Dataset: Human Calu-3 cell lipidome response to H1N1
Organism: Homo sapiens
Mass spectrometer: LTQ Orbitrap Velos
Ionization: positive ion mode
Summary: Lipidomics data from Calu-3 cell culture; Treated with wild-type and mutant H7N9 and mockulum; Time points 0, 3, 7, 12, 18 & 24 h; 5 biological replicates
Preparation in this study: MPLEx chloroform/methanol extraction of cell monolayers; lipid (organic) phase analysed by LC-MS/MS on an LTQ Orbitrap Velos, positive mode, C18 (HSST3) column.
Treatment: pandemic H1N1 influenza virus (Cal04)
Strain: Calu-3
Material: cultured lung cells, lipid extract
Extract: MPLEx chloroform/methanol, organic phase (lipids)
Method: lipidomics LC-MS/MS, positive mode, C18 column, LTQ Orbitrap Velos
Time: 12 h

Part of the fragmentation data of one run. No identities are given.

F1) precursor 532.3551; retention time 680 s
Product m/z,int
431.2519,0.06
432.2500,0.20
487.4095,0.14
488.3131,1.00

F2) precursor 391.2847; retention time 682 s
Product m/z,int
113.1165,0.51
149.0061,1.00
167.1058,0.13
237.9492,0.13
261.1311,0.22
265.1835,0.20
269.1230,0.19
279.1495,0.97
335.1841,0.15
356.1804,0.18
363.2588,0.16
373.3199,0.56
374.0469,0.34
391.2835,0.82

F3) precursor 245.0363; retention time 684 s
Product m/z,int
161.0523,0.21
163.1267,0.15
175.2155,0.20
182.2165,0.87
228.2136,1.00

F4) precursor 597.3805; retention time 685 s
Product m/z,int
213.0201,0.55
216.1166,0.44
227.2314,0.45
314.0851,0.91
326.0121,0.61
393.6845,0.45
508.2707,0.48
534.5214,0.42
541.2339,0.94
542.1700,0.52
567.2379,1.00
567.9016,0.58
581.1872,0.40
592.2542,0.55

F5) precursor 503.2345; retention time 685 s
Product m/z,int
165.0309,0.08
217.0987,1.00
297.1252,0.13
315.1358,0.06
353.1877,0.26
371.1987,0.05
447.1693,0.78
503.2318,0.97

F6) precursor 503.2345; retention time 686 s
Product m/z,int
217.1035,0.11
353.2725,0.06
447.1366,1.00

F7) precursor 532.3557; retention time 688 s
Product m/z,int
319.1086,0.05
375.1717,1.00
431.2340,0.60
487.2964,0.15

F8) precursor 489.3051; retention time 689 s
Product m/z,int
319.1106,0.04
320.1130,0.15
321.1152,0.12
375.1699,0.14
376.1753,0.64
377.1779,1.00
432.2355,0.04
433.2416,0.18

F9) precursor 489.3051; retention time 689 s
Product m/z,int
376.1524,0.06
377.1535,0.10
432.2684,0.32
433.2344,1.00

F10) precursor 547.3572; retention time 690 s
Product m/z,int
486.0808,0.06
487.3383,1.00
488.4184,0.10
529.3781,0.28
530.4645,0.07
533.3002,0.08
538.3658,0.10

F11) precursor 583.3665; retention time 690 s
Product m/z,int
97.0760,0.43
97.8901,0.04
116.0792,0.05
193.7968,0.05
340.6808,0.04
356.9071,0.05
412.0776,0.05
448.4737,0.04
525.2463,0.36
543.2542,1.00
561.2631,0.15

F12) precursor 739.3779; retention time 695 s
Product m/z,int
295.1433,0.09
369.4528,0.09
531.2062,0.37
545.3916,0.54
612.4329,0.09
640.0729,0.10
641.5466,0.42
679.1356,0.15
680.1819,0.14
695.4238,0.34
720.7218,0.21
721.8423,0.61
722.7582,0.30
739.3867,1.00

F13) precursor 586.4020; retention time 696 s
Product m/z,int
431.4013,0.05
487.3695,0.28
525.3297,0.34
526.3102,1.00
527.3152,0.19
530.2828,0.08
531.1879,0.05
545.3615,0.09
568.7120,0.18
569.4652,0.60

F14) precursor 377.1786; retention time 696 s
Product m/z,int
263.0465,0.06
264.0501,0.27
265.0523,0.34
320.1127,0.35
321.1153,1.00
377.1780,0.77

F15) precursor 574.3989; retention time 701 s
Product m/z,int
115.0755,0.09
120.0785,0.05
133.0873,0.08
156.2032,0.06
186.0470,0.05
186.8263,0.05
190.7816,0.06
284.2525,0.06
361.3199,0.06
375.1717,1.00
379.6574,0.07
428.6819,0.06
431.2349,0.47
487.2958,0.14

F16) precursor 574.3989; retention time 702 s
Product m/z,int
389.3534,0.12
431.2725,0.05
486.2936,0.05
487.3575,1.00
488.3891,0.08
514.1863,0.05
516.2587,0.05
518.4651,0.08
530.1918,0.11
538.7414,0.05
539.4560,0.08
556.4244,0.23
557.2176,0.31

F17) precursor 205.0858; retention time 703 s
Product m/z,int
107.0858,0.50
121.1015,0.51
126.9853,0.33
135.1169,0.92
140.1800,0.33
148.1109,0.51
149.1325,0.68
162.9287,0.94
163.0034,0.42
164.9196,0.50
169.0443,0.32
187.1125,0.46
187.9243,1.00
203.0858,0.50

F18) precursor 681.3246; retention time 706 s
Product m/z,int
195.0042,1.00
467.4968,0.06
547.2075,0.08
574.1442,0.09
577.0344,0.06
590.0903,0.08
597.4905,0.05
623.2776,0.11
637.2539,0.11
639.4701,0.07
644.9420,0.13
656.6270,0.10
663.3963,0.54
664.5198,0.13

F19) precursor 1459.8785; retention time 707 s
Product m/z,int
878.1167,0.35
974.4591,1.00
1120.4669,0.33
1372.2428,0.32
1375.5637,0.55
1380.6290,0.37
1398.9279,0.32
1402.5195,0.44
1404.7021,0.39
1414.9552,0.37
1416.1912,0.32
1417.6005,0.82
1442.6488,0.52
1443.4241,0.37

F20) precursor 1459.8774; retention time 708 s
Product m/z,int
951.5260,0.70
972.7362,0.71
1107.2200,0.71
1156.5940,0.64
1233.7371,0.58
1240.4801,0.59
1273.4186,0.67
1304.2660,0.58
1382.2574,0.70
1391.8457,0.56
1426.4359,0.76
1435.4062,0.71
1440.6390,1.00
1441.8640,0.64

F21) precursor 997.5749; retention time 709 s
Product m/z,int
117.9722,0.04
228.0771,0.04
434.2719,0.04
509.2777,0.56
510.2817,1.00
511.2846,0.62
531.2613,0.08

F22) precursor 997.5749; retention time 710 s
Product m/z,int
509.2740,0.58
510.2538,1.00
511.2579,0.65

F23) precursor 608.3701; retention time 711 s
Product m/z,int
405.3089,0.08
497.0396,0.08
514.2271,0.11
547.1548,0.07
548.2739,0.88
549.2649,0.47
550.2662,0.21
551.2314,0.31
552.2037,0.14
553.2664,0.35
573.4503,0.05
590.4293,0.31
591.2154,1.00
600.1529,0.08

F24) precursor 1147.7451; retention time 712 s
Product m/z,int
534.4323,0.74
660.6690,0.49
892.4170,0.66
1001.1442,0.67
1035.7288,0.58
1075.7045,0.48
1085.8087,1.00
1089.4025,0.81
1092.6465,0.55
1096.0221,0.57
1103.4528,0.47
1108.6715,0.53
1111.6465,0.54
1139.2451,0.68

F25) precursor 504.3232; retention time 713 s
Product m/z,int
320.1068,0.05
375.1735,0.35
376.1752,1.00
431.2288,0.13
432.2374,0.76
488.3008,0.23

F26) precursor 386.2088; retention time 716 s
Product m/z,int
163.0486,0.05
203.0756,0.07
302.1100,0.09
302.8798,0.05
307.1170,0.06
313.1196,0.55
341.0896,0.06
354.1370,0.05
368.3100,0.17
369.2290,1.00
370.0380,0.07

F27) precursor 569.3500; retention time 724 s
Product m/z,int
121.0650,0.04
375.1557,0.07
393.0863,0.13
405.3141,0.13
457.1603,0.05
510.2818,0.17
511.2849,1.00
513.2209,0.09
531.2330,0.12
554.1587,0.10

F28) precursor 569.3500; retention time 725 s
Product m/z,int
370.1672,0.06
393.1096,0.24
405.2960,0.07
449.1766,0.22
495.2529,0.08
509.3130,0.12
510.4539,0.19
511.2619,0.80
513.2303,1.00
514.5258,0.15
550.6979,0.07
551.4264,0.28
552.3812,0.23
560.4274,0.15

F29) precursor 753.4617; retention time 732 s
Product m/z,int
98.9843,1.00
133.0862,0.07
155.0468,0.26
211.1090,0.21
267.1717,0.14
375.1628,0.05
531.2606,0.16
655.4915,0.19
753.4613,0.05

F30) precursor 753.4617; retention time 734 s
Product m/z,int
211.1277,0.13
267.1541,0.67
531.3551,0.13
580.5408,0.07
655.6229,0.45
668.2791,0.12
671.2162,0.08
693.2180,0.47
695.2161,0.09
709.2620,0.11
735.4751,0.97
736.5240,1.00
737.3207,0.07
753.4635,0.48
